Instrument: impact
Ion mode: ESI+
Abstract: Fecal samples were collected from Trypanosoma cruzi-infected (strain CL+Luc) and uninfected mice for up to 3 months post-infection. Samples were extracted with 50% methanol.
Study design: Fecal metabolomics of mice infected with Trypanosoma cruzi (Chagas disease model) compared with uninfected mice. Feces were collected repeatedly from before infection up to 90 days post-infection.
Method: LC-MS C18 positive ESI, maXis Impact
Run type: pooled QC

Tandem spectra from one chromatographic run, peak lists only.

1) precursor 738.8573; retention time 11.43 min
117.098 27
175.139 31
380.248 26
409.270 29
431.286 33
433.277 27
438.294 30
447.297 32
460.308 24
489.324 29
491.321 23
496.334 27
505.335 24
621.422 34
679.465 27
720.832 33
721.162 27
723.490 33
735.502 60
735.839 100
736.172 36
736.507 47

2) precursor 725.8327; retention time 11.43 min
117.097 5
175.138 5
380.251 7
389.253 7
409.271 9
438.291 10
438.794 5
447.295 8
467.313 8
496.332 9
505.337 8
525.356 7
554.375 5
563.379 6
621.419 7
679.462 7
706.153 35
706.488 37
706.820 25
707.156 10
722.166 8
725.834 100

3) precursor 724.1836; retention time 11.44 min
175.139 5
380.249 5
389.253 6
409.269 5
438.289 7
447.296 8
467.313 5
496.332 6
505.336 6
563.378 5
621.420 6
679.462 7
706.154 21
706.489 22
706.823 8
720.829 72
721.164 100
721.496 65
721.832 34
722.165 14
722.233 7
722.489 7

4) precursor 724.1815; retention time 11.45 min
117.098 8
175.138 7
389.255 8
409.270 10
438.291 11
447.295 10
467.312 10
496.332 8
505.339 9
525.355 8
563.377 8
621.421 8
679.465 10
706.154 21
706.487 21
706.823 12
720.829 62
721.163 100
721.497 60
721.832 31
722.166 15
722.489 8

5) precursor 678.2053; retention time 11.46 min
99.088 6
117.097 8
157.127 6
175.139 7
439.282 7
446.287 6
447.295 7
497.320 5
504.334 5
525.349 7
526.349 8
533.351 9
554.373 6
555.370 6
584.381 6
584.887 5
621.419 5
674.955 6
675.213 6
675.451 8
675.949 6
678.206 100

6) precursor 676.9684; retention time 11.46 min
117.098 63
175.138 54
389.259 35
410.259 41
417.269 41
438.288 51
447.294 52
467.315 46
475.306 41
490.322 35
496.334 53
497.326 39
554.372 46
555.381 38
563.374 54
621.413 39
656.444 46
674.446 68
674.704 86
674.950 100
675.202 52
675.453 86

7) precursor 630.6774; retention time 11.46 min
90.983 3
158.969 6
226.958 21
363.198 5
425.269 3
447.298 8
460.310 3
467.309 6
483.316 3
489.320 4
489.824 4
491.315 4
496.335 8
496.830 4
519.336 4
525.352 4
525.858 5
526.356 4
547.361 4
583.397 5
628.411 4
630.675 100

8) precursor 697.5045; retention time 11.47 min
115.082 30
117.098 60
175.139 44
380.248 34
389.255 50
409.271 68
438.290 67
447.298 72
467.312 60
496.332 47
505.338 41
525.355 39
554.376 36
563.380 40
621.420 37
678.458 32
679.461 42
694.983 46
695.231 100
695.484 89
695.730 76
695.978 37

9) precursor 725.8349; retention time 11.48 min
117.097 6
175.138 5
380.251 6
389.252 6
409.270 9
438.291 9
438.794 5
447.296 7
467.312 10
467.815 6
496.332 8
496.834 5
505.337 9
525.352 5
554.375 5
563.377 5
621.421 6
679.461 7
706.152 15
706.487 15
706.820 8
725.835 100

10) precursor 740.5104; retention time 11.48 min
117.098 5
175.137 3
380.250 4
389.253 4
402.262 4
409.270 4
431.282 4
433.280 5
438.290 5
447.296 4
460.307 6
467.311 5
489.325 5
496.333 5
505.336 3
518.344 4
525.354 4
607.403 3
679.462 4
723.489 4
737.504 6
740.511 100

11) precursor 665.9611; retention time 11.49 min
117.097 37
158.969 27
175.138 24
226.955 47
395.251 28
417.266 27
446.285 25
467.316 30
475.305 31
496.332 31
504.332 29
525.357 27
526.345 26
541.348 24
583.390 24
591.395 25
663.441 100
663.698 94
663.945 68
664.196 39
664.442 24
665.960 30

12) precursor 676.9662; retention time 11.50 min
117.097 99
157.127 51
175.136 88
380.251 58
389.252 59
409.265 68
410.265 52
424.278 58
438.292 57
460.304 58
467.312 63
468.301 52
475.305 57
496.333 54
547.366 54
555.372 78
584.386 60
584.890 53
656.440 55
674.463 63
674.953 57
675.453 100

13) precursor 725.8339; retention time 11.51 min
117.097 5
175.138 4
186.130 3
380.247 5
389.253 5
409.270 8
438.291 10
447.295 7
467.311 9
467.812 4
496.334 7
496.834 4
505.337 5
525.352 6
554.375 5
563.376 6
621.419 6
679.464 7
706.153 8
706.488 8
706.820 5
725.834 100

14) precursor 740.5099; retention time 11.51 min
117.098 4
175.138 4
380.248 3
402.263 4
409.270 4
431.283 4
433.279 3
438.291 5
447.297 4
460.305 5
467.312 5
489.323 5
491.322 3
496.334 4
505.337 3
518.345 4
547.368 3
563.378 3
621.421 4
679.463 4
737.503 5
740.510 100

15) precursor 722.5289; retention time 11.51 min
117.097 44
175.138 35
380.249 41
389.254 45
409.271 61
409.771 22
438.291 83
438.792 32
447.297 53
467.313 68
467.814 37
496.332 63
496.834 29
505.336 52
525.353 38
525.856 27
554.374 36
563.377 47
583.394 27
621.420 48
679.463 59
720.829 100

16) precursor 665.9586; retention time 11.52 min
117.097 40
133.092 30
158.969 41
175.138 42
226.955 74
409.272 32
424.274 33
438.298 39
446.287 29
447.293 35
453.299 30
467.310 40
496.333 44
511.342 32
533.349 42
554.374 32
562.374 29
663.443 90
663.695 100
663.950 69
664.192 32
665.958 46

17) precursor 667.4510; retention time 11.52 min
117.098 6
158.970 7
175.138 7
226.955 12
417.264 7
417.770 7
424.272 7
439.279 7
446.291 9
447.292 7
453.298 7
467.311 12
475.306 7
496.335 9
511.341 8
525.349 7
525.856 6
533.346 9
554.373 8
591.395 7
663.952 10
667.451 100

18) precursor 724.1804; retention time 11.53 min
117.097 69
175.138 53
380.248 58
389.253 73
409.269 80
409.773 42
438.290 99
438.792 49
447.295 100
467.312 86
467.812 49
496.331 80
496.833 42
505.334 74
525.352 66
554.372 52
563.377 67
621.418 71
679.461 86
720.826 62
721.161 87
721.496 67

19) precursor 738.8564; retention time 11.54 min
117.097 100
175.139 87
389.251 72
402.260 75
409.268 80
431.282 74
433.278 72
438.291 65
447.293 87
460.304 86
467.311 100
489.324 68
496.333 69
518.345 71
547.363 67
549.360 76
621.420 80
665.445 65
679.461 82
723.489 74
736.744 78
736.992 79

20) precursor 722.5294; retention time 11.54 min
117.097 54
175.138 44
380.250 63
389.255 70
409.269 96
409.772 35
438.291 92
438.791 41
447.294 82
467.313 100
467.812 52
496.333 89
496.833 45
505.337 75
525.353 65
525.856 38
554.374 48
563.377 60
583.394 34
621.418 74
679.462 77
720.829 71

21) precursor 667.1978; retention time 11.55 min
115.082 4
117.097 6
158.970 5
175.138 6
226.956 8
381.244 4
389.252 5
409.265 5
417.267 4
424.274 4
438.288 6
438.796 5
446.288 6
447.292 5
467.314 6
475.310 6
496.332 5
504.327 6
554.374 7
583.390 5
663.943 5
667.196 100

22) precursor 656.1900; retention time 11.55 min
157.127 5
388.248 4
395.254 4
410.259 5
417.267 5
438.289 5
446.293 5
453.295 5
496.334 6
497.327 4
504.330 6
511.336 5
526.353 5
533.349 5
533.853 5
540.362 4
555.367 5
606.402 5
652.687 13
652.939 15
653.181 6
656.191 100

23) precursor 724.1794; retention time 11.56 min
117.097 71
175.138 46
380.249 71
389.251 62
409.268 82
409.769 40
438.288 97
438.790 44
447.293 90
467.310 100
467.812 44
496.331 92
496.831 44
505.334 81
525.352 71
525.851 43
554.370 44
563.376 64
621.416 84
679.460 88
721.160 51
721.496 38

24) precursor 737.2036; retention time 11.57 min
117.097 71
175.137 62
389.252 54
402.263 66
409.270 74
431.279 84
433.277 66
438.290 91
447.294 67
460.302 100
467.309 95
489.323 89
491.320 57
496.331 85
505.333 68
518.342 60
525.353 62
547.362 58
607.399 54
621.412 62
679.458 79
723.483 62

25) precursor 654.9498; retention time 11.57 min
115.081 29
157.127 33
389.250 30
417.271 31
424.274 28
432.283 30
438.291 48
438.785 33
446.281 31
453.293 29
467.300 28
468.303 28
482.319 27
525.355 33
563.369 35
569.376 32
651.429 46
651.773 49
652.434 64
652.682 100
652.937 92
653.185 39

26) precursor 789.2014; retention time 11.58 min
99.088 5
117.097 6
175.137 4
417.265 4
438.285 4
446.288 6
447.292 4
467.309 4
475.304 6
496.333 5
504.324 4
505.339 5
533.349 4
562.372 5
621.416 4
679.457 4
695.452 3
725.491 4
740.171 5
740.508 9
753.503 4
789.204 100

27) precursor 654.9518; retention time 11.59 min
117.096 27
175.138 29
438.290 50
447.288 36
453.296 35
460.301 29
461.295 35
468.299 30
497.321 28
526.346 32
540.354 30
554.371 44
555.356 28
563.370 29
569.382 28
591.389 27
651.440 30
651.766 38
652.436 50
652.683 100
652.943 40
653.186 57

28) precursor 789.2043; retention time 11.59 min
99.086 3
117.097 6
175.136 3
186.130 3
380.246 4
388.244 4
389.252 3
409.271 5
417.266 3
438.292 4
446.284 3
447.294 3
453.295 3
467.312 3
475.312 5
504.832 4
563.379 3
621.414 4
679.462 4
740.173 4
740.510 5
789.205 100

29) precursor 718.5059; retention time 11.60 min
117.097 81
157.109 29
157.128 33
175.139 63
186.128 29
233.179 47
380.248 63
389.253 62
409.270 55
438.290 72
447.294 100
467.311 72
467.811 30
496.330 61
505.335 81
525.352 46
554.374 41
563.374 63
621.419 56
679.458 70
680.461 30
714.981 51

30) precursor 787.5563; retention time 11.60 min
117.098 100
157.127 61
175.137 69
233.177 47
438.286 59
446.285 65
447.295 55
467.309 59
504.327 54
505.331 58
533.348 68
562.368 59
563.373 47
621.419 57
679.461 54
737.503 63
740.169 65
740.504 67
784.202 53
784.529 89
784.875 52
786.008 48

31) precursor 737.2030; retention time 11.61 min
117.097 79
175.138 81
389.251 60
402.260 64
409.269 82
431.283 98
433.280 72
438.289 96
438.790 56
447.294 83
460.302 100
467.312 74
489.324 96
491.320 69
496.330 84
505.334 65
518.342 80
525.355 57
563.378 55
621.416 59
679.458 85
723.484 54

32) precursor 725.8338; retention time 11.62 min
117.097 5
175.138 3
380.250 5
389.253 5
409.270 7
409.772 3
438.291 8
438.792 4
447.296 7
467.311 8
467.813 4
496.332 7
496.835 4
505.336 6
525.353 5
525.854 3
554.371 4
563.379 5
583.398 3
621.420 5
679.460 6
725.834 100

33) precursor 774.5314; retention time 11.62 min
117.098 5
157.129 4
395.254 3
419.262 4
424.275 5
438.291 5
447.297 3
453.294 4
467.310 4
482.318 5
496.333 4
505.337 3
511.337 5
540.359 5
679.473 4
725.502 10
725.833 11
726.171 8
754.849 4
755.189 5
767.513 5
774.532 100

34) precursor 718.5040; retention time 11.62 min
117.097 93
157.127 55
175.138 67
186.129 44
233.178 40
313.202 35
380.249 50
389.254 81
409.271 72
438.292 99
447.294 100
467.312 77
496.331 90
505.338 78
525.353 57
554.370 35
563.378 72
583.395 35
621.420 64
679.460 86
714.979 52
715.229 46

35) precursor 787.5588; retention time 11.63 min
99.086 63
117.098 100
175.138 94
388.246 65
389.258 56
409.270 58
438.291 84
446.284 64
447.296 72
467.311 55
475.304 73
496.334 84
504.330 84
620.414 55
621.421 67
637.412 69
679.465 71
737.504 63
740.505 83
784.202 69
784.531 76
785.519 66

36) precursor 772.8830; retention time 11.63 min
117.096 53
175.139 37
226.956 34
233.180 36
395.254 34
409.272 35
438.293 49
447.292 40
453.299 43
453.800 37
482.319 43
505.333 35
511.333 48
679.461 36
725.501 100
725.835 94
726.168 83
726.498 40
737.500 51
769.520 79
769.862 95
770.197 75

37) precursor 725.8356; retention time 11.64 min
117.097 4
175.139 3
186.129 3
380.250 4
389.255 5
409.272 7
409.772 3
438.292 8
438.793 4
447.295 7
467.312 8
467.814 4
496.334 7
496.834 3
505.337 6
525.354 6
525.856 3
554.375 4
563.379 4
621.421 5
679.462 6
725.836 100

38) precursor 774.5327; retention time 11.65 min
117.098 5
175.139 4
389.255 3
395.256 3
409.271 4
419.265 3
424.277 4
438.291 4
447.297 3
453.295 4
467.313 4
496.333 6
511.339 4
540.359 4
679.461 3
709.473 3
725.501 9
725.836 12
726.173 6
737.506 3
767.515 4
774.535 100

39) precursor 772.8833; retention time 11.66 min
117.097 61
175.140 49
226.957 41
395.256 37
424.276 39
447.295 49
453.298 66
467.312 48
477.309 38
482.320 49
496.332 36
505.340 42
540.361 52
679.464 54
725.500 95
725.836 100
726.170 64
726.502 44
737.504 40
769.531 55
769.860 64
770.198 52

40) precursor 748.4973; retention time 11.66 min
117.098 3
447.296 2
496.333 3
703.980 4
725.502 98
725.837 100
726.032 3
726.172 71
726.506 41
726.839 17
727.177 5
728.743 3
729.007 3
744.504 3
744.846 50
745.183 77
745.518 51
745.851 23
746.189 10
746.514 9
746.860 3
748.497 3

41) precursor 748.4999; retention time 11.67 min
175.138 3
226.958 3
438.295 2
447.295 4
496.336 2
725.502 100
725.751 3
725.837 98
726.170 74
726.504 37
726.835 14
727.166 5
728.742 3
744.503 4
744.850 62
745.183 90
745.517 66
745.854 43
746.185 15
746.266 4
746.515 5
748.503 2

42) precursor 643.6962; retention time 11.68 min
117.098 22
403.256 28
431.285 26
438.294 30
454.291 22
460.813 20
489.322 22
490.316 19
496.327 20
497.332 27
511.337 19
518.354 23
525.354 24
541.351 25
554.378 22
569.885 21
640.417 97
640.913 100
641.429 67
641.689 36
641.927 29
642.188 19

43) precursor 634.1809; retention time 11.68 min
87.052 3
90.985 4
133.091 3
158.971 12
175.139 3
226.957 31
313.198 3
362.935 5
402.771 3
403.256 3
460.316 3
461.295 3
504.338 3
518.346 3
533.350 3
612.413 3
630.669 8
630.932 4
631.175 7
631.405 17
632.408 7
634.181 100

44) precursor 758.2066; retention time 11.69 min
117.097 20
175.138 17
409.274 17
438.291 21
460.305 15
467.314 18
489.326 17
496.330 12
505.336 14
576.386 12
737.498 13
740.176 31
740.510 33
740.848 15
754.513 13
754.854 96
755.019 12
755.187 100
755.525 74
755.853 36
756.186 18
756.505 27

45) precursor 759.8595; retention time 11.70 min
117.098 7
175.138 4
402.261 4
409.271 6
431.283 4
433.281 4
438.295 6
438.791 4
447.297 4
467.312 5
489.323 5
491.321 4
496.333 4
505.342 4
547.368 4
737.508 6
740.180 11
740.512 12
740.846 7
756.505 5
756.999 5
759.859 100

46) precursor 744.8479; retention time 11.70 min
87.051 7
389.252 7
409.272 11
438.292 13
447.298 6
467.316 11
496.334 6
505.336 8
563.379 8
621.420 7
679.469 6
725.500 70
725.837 69
726.170 48
726.503 15
726.840 10
737.505 9
740.848 17
741.181 58
741.514 31
741.851 14
744.847 100

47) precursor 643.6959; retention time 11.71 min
157.128 13
380.253 19
447.297 23
453.299 13
453.798 16
454.291 14
460.306 14
467.315 14
482.311 16
489.324 13
490.316 13
496.336 20
511.336 14
519.327 13
525.355 31
554.382 17
598.407 15
640.412 100
640.915 79
641.427 55
641.676 24
641.933 35

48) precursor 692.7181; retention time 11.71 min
117.100 8
175.138 11
226.957 6
381.243 7
460.308 8
467.316 7
496.332 8
505.332 8
526.354 7
533.349 6
540.356 6
554.373 10
569.373 6
583.403 8
583.899 7
613.409 8
678.463 7
689.212 18
689.460 35
689.716 13
689.962 8
692.716 100

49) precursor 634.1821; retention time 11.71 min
90.984 6
158.969 10
226.956 25
403.252 3
409.273 5
417.268 3
438.293 4
467.308 4
489.326 3
496.830 3
511.348 3
519.336 3
525.348 3
540.358 3
555.370 4
577.383 3
630.421 4
630.675 3
630.927 4
631.409 11
632.416 4
634.181 100

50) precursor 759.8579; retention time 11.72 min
117.097 5
175.138 4
402.264 4
409.272 5
431.283 5
433.279 4
438.291 5
447.298 4
460.302 6
467.314 5
489.323 4
496.332 5
505.336 4
518.346 4
547.366 4
679.466 4
723.490 4
737.505 4
740.174 5
740.513 7
740.846 5
759.858 100

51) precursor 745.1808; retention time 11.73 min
117.098 6
175.138 6
380.250 8
389.256 5
409.271 7
438.292 8
447.297 7
467.313 9
467.813 5
496.336 8
505.338 6
525.356 6
563.379 5
621.420 6
679.463 7
725.501 36
725.837 42
726.171 27
726.502 12
737.503 7
741.516 10
745.183 100

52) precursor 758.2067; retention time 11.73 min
117.097 68
157.128 45
389.255 37
409.274 46
431.285 44
433.279 36
438.291 52
447.298 53
460.305 45
467.317 50
489.328 44
496.333 46
505.341 39
665.451 42
723.488 43
737.503 50
740.176 42
740.506 54
754.853 84
755.184 100
755.518 75
756.496 51

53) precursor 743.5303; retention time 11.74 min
117.097 5
186.130 5
380.249 5
409.269 6
438.292 7
447.296 7
467.313 7
496.334 6
505.339 4
525.354 5
563.384 4
621.424 6
679.459 6
725.499 21
725.833 28
726.168 11
737.499 7
740.176 75
740.511 100
740.845 69
741.181 35
741.513 12

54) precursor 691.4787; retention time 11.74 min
87.051 25
117.098 26
158.971 24
175.137 29
226.955 30
381.243 27
389.255 27
409.268 51
439.280 35
446.290 39
467.315 28
468.302 35
496.330 34
525.350 26
525.857 26
526.348 25
555.369 27
621.406 26
688.958 67
689.212 100
689.461 83
689.708 39

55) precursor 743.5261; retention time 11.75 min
117.097 8
175.138 7
409.269 10
438.288 11
438.792 7
447.294 11
467.308 13
496.332 10
505.332 10
525.348 8
563.375 6
621.417 7
679.459 10
725.495 32
725.835 26
726.168 13
737.503 8
740.173 76
740.507 100
740.843 72
741.180 39
741.508 14

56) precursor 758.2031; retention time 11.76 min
117.097 100
175.137 67
402.260 53
431.281 51
433.275 56
438.289 70
447.292 58
460.302 76
460.802 49
467.311 81
489.320 51
496.331 55
505.332 48
518.349 62
547.371 50
621.414 49
723.486 54
737.504 50
754.852 76
755.184 83
755.520 51
756.488 52

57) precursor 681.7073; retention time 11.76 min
157.127 6
175.135 5
177.118 5
226.955 6
395.251 5
396.243 5
438.787 5
468.302 6
475.309 5
505.324 6
512.328 5
533.350 6
555.364 8
642.430 5
667.187 5
667.443 7
678.204 31
678.451 28
678.702 14
678.957 10
679.462 10
681.706 100

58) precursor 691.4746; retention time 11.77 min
99.086 34
117.098 67
133.092 30
175.138 49
388.245 30
409.264 54
410.260 44
438.287 34
445.290 32
467.312 33
468.295 29
482.312 31
563.370 34
565.351 29
584.390 32
670.956 64
671.445 32
679.451 38
688.954 61
689.206 100
689.448 100
689.714 42

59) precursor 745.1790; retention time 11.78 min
117.097 5
380.250 5
389.255 5
409.268 7
438.291 9
447.293 7
467.310 10
467.811 5
496.331 9
496.834 5
505.334 6
525.352 7
554.374 5
563.379 5
621.418 5
679.460 5
725.498 13
725.834 16
726.168 8
726.501 4
737.500 7
745.180 100

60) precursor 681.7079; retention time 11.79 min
117.097 5
133.091 4
175.138 4
410.259 4
439.287 4
446.287 5
468.300 4
489.320 4
504.333 4
526.339 4
533.349 5
555.365 4
562.372 4
563.365 4
591.387 4
613.406 4
666.950 4
677.952 4
678.203 13
678.455 16
678.701 8
681.707 100

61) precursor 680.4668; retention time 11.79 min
117.098 32
175.137 23
374.231 21
409.263 16
417.267 23
447.289 25
475.316 19
504.326 16
505.331 16
525.352 21
533.347 16
549.352 15
577.376 15
620.406 15
677.411 90
677.696 15
677.954 72
678.207 100
678.450 90
678.702 38
678.955 17
680.469 19

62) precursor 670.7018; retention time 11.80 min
87.050 5
117.097 5
395.258 5
424.275 6
438.283 5
467.318 7
468.299 4
475.306 6
496.842 4
562.371 7
569.383 6
646.434 6
655.932 5
656.447 4
666.950 7
667.193 39
667.443 35
667.695 25
667.795 5
667.946 8
668.197 6
670.701 100

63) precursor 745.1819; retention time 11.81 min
117.097 5
380.249 5
389.254 5
409.270 8
438.292 9
438.792 4
447.295 6
467.310 8
467.814 5
496.333 9
496.835 5
505.337 5
525.355 8
554.374 5
563.378 5
621.418 5
679.463 5
725.498 8
725.834 8
726.168 4
737.503 6
745.182 100
